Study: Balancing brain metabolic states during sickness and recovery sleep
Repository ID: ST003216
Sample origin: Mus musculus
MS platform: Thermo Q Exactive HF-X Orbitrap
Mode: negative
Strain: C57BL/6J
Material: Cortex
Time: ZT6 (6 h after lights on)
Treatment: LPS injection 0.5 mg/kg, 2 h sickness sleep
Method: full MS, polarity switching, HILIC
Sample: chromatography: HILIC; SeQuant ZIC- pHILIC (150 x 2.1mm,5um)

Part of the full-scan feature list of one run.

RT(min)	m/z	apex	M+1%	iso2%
0.11	107.036	1.2e6	-	-
0.15	121.029	4.2e6	-	-
0.18	109.041	2.3e6	-	-
0.18	107.036	2.3e6	-	-
0.18	132.057	1.7e6	-	-
0.18	163.062	1.2e6	-	-
0.18	121.052	1.1e6	-	-
0.18	148.052	1.1e6	-	-
0.18	91.030	1.0e6	-	-
0.18	134.036	9.7e5	-	-
0.18	133.052	9.7e5	-	-
0.18	145.052	9.6e5	-	-
0.18	122.036	8.8e5	-	-
0.18	136.051	8.7e5	-	-
0.18	131.036	8.2e5	-	-
0.18	120.057	8.1e5	-	-
0.18	175.062	7.9e5	-	-
0.18	157.052	7.1e5	-	-
0.18	171.067	6.4e5	-	-
0.18	150.067	6.3e5	-	-
0.18	118.041	6.2e5	-	-
0.18	124.051	6.1e5	-	-
0.18	130.041	5.9e5	-	-
0.18	149.047	5.1e5	-	-
0.18	177.078	5.1e5	-	-
0.18	159.068	5.0e5	-	-
0.18	135.068	4.9e5	-	-
0.18	110.036	4.7e5	-	-
0.18	172.063	4.3e5	-	-
0.18	187.062	3.8e5	-	-
0.18	144.057	3.7e5	-	-
0.18	95.025	3.7e5	-	-
0.18	161.046	3.6e5	-	-
0.18	198.078	3.5e5	-	-
0.18	121.041	3.5e5	-	-
0.18	138.067	3.3e5	-	-
0.18	108.020	3.3e5	-	-
0.28	87.045	3.5e6	-	-
0.28	109.041	8.6e5	-	-
0.32	93.035	3.9e6	-	-
0.32	76.970	4.0e5	-	-
0.37	101.061	4.5e6	-	-
0.37	166.994	1.1e6	-	-
0.37	112.986	8.6e5	-	-
0.43	123.021	4.8e5	-	-
0.45	121.029	4.3e6	-	-
0.45	93.034	3.8e6	-	-
0.45	87.045	3.6e6	-	-
0.47	166.994	1.1e6	-	-
0.49	106.041	3.1e6	-	-
0.51	112.985	7.8e5	-	-
0.53	85.029	7.7e5	-	-
0.55	121.029	4.3e6	-	-
0.55	123.022	4.3e5	-	-
0.58	85.029	7.9e5	-	-
0.60	143.108	3.5e6	-	-
0.60	138.020	3.4e6	-	-
0.60	73.029	2.2e6	-	-
0.60	96.970	1.7e6	-	-
0.62	123.022	4.8e5	-	-
0.68	101.061	4.3e6	-	-
0.68	143.108	3.5e6	-	-
0.68	138.020	3.3e6	-	-
0.68	106.041	3.1e6	-	-
0.70	115.076	4.7e6	-	-
0.70	96.970	1.7e6	-	-
0.77	109.041	1.7e6	4	-
0.77	107.036	1.5e6	-	-
0.77	83.025	9.9e5	-	-
0.77	132.057	9.0e5	-	-
0.77	163.062	8.7e5	-	-
0.77	112.985	8.3e5	-	-
0.77	121.052	7.9e5	-	-
0.77	148.052	7.8e5	-	-
0.77	136.051	7.5e5	-	-
0.77	134.036	6.7e5	-	-
0.77	91.030	6.5e5	-	-
0.77	124.051	6.5e5	-	-
0.77	122.036	6.0e5	-	-
0.77	82.041	5.6e5	-	-
0.77	145.052	5.3e5	-	-
0.77	131.036	5.2e5	-	-
0.77	150.067	4.9e5	-	-
0.77	133.052	4.9e5	-	-
0.77	120.057	4.6e5	-	-
0.77	147.068	4.3e5	-	-
0.77	110.036	4.0e5	-	-
0.77	175.062	3.9e5	-	-
0.77	149.047	3.5e5	-	-
0.81	121.029	4.3e6	-	-
0.81	123.022	4.4e5	-	-
0.83	101.061	4.3e6	-	-
0.87	121.029	4.3e6	-	-
0.87	138.020	3.5e6	-	-
0.89	101.061	4.4e6	-	-
0.89	166.994	1.2e6	-	-
0.91	84.009	1.1e6	-	-
0.96	73.029	2.3e6	-	-
0.96	89.024	1.6e6	-	-
0.96	151.040	6.5e5	-	-
0.98	143.108	3.6e6	-	-
0.98	138.020	3.4e6	-	-
0.98	283.264	1.9e6	-	-
0.98	135.945	7.3e5	-	-
1.00	87.045	3.6e6	-	-
1.00	112.985	7.9e5	-	-
1.02	116.928	5.3e5	-	-
1.06	138.020	3.5e6	-	-
1.06	96.970	1.8e6	-	-
1.08	73.029	2.2e6	-	-
1.10	121.029	4.2e6	-	-
1.10	106.041	3.7e6	-	-
1.12	166.994	1.1e6	-	-
1.17	157.123	4.7e6	-	-
1.21	143.108	3.5e6	-	-
1.23	121.029	4.4e6	-	-
1.23	93.034	4.1e6	-	-
1.23	129.092	2.7e6	-	-
1.23	473.282	2.3e6	27	5
1.23	465.304	9.0e5	27	-
1.23	865.504	8.5e5	50	16
1.23	421.227	6.4e5	-	-
1.25	534.984	4.4e6	13	-
1.25	106.041	4.3e6	-	-
1.25	293.179	4.3e6	15	4
1.25	333.256	3.9e6	21	-
1.25	506.989	2.9e6	13	-
1.25	442.993	2.7e6	10	-
1.25	83.025	1.2e6	-	-
1.25	513.275	1.0e6	29	-
1.25	107.036	1.0e6	-	-
1.25	309.174	9.8e5	17	-
1.25	353.200	7.2e5	-	-
1.25	412.983	6.3e5	-	-
1.25	82.041	5.0e5	-	-
1.25	353.215	4.3e5	-	-
1.25	810.530	4.2e5	57	-
1.25	878.499	4.0e5	53	-
1.25	392.761	3.3e5	-	-
1.27	101.061	4.6e6	-	-
1.27	253.217	3.3e6	-	-
1.27	277.184	2.1e6	13	-
1.27	416.761	1.5e6	49	-
1.27	291.200	1.5e6	19	-
1.27	885.551	1.1e6	55	20
1.27	857.520	7.1e5	55	-
1.27	255.224	5.7e5	-	-
1.27	397.226	4.7e5	-	-
1.27	358.242	4.4e5	-	-
1.27	353.342	3.9e5	-	-
1.27	395.389	3.9e5	29	-
1.27	410.237	3.6e5	-	-
1.27	323.168	3.5e5	-	-
1.27	832.515	3.5e5	72	-
1.27	183.010	3.4e5	-	-
1.27	467.314	3.3e5	-	-
1.29	367.358	1.2e6	35	-
1.29	309.280	1.1e6	-	-
1.29	786.530	1.0e6	47	-
1.29	788.546	7.6e5	53	-
1.29	883.535	7.1e5	61	-
1.29	362.237	6.0e5	-	-
1.29	76.061	4.8e5	-	-
1.29	369.301	3.6e5	-	-
1.29	760.514	3.3e5	-	-
1.30	269.249	3.3e6	23	-
1.30	75.809	2.5e6	-	-
1.30	75.810	2.2e6	-	-
1.30	305.248	2.1e6	20	-
1.30	267.233	1.9e6	25	-
1.30	509.288	1.4e6	30	-
1.30	331.264	1.4e6	27	-
1.30	555.273	1.1e6	35	-
1.30	307.264	8.9e5	-	-
1.30	329.249	6.6e5	31	-
1.30	381.374	6.0e5	24	-
1.30	76.060	5.8e5	-	-
1.30	447.134	5.3e5	-	-
1.30	70.313	5.2e5	-	-
1.30	70.314	4.8e5	-	-
1.32	138.020	3.4e6	-	-
1.32	270.207	2.7e6	19	-
1.32	109.041	1.5e6	-	-
1.32	248.080	1.1e6	34	-
1.32	239.202	8.0e5	-	-
1.32	82.041	7.8e5	-	-
1.32	132.057	7.6e5	-	-
1.32	91.030	7.0e5	-	-
1.32	92.025	6.9e5	-	-
1.32	163.062	6.8e5	-	-
1.32	121.052	5.5e5	-	-
1.32	301.217	5.4e5	-	-
1.32	148.051	5.3e5	-	-
1.32	546.320	5.3e5	-	-
1.32	136.052	5.0e5	-	-
1.32	110.036	4.5e5	-	-
1.32	120.057	4.4e5	-	-
1.32	150.067	4.0e5	-	-
1.32	259.243	3.9e5	-	-
1.32	147.068	3.7e5	-	-
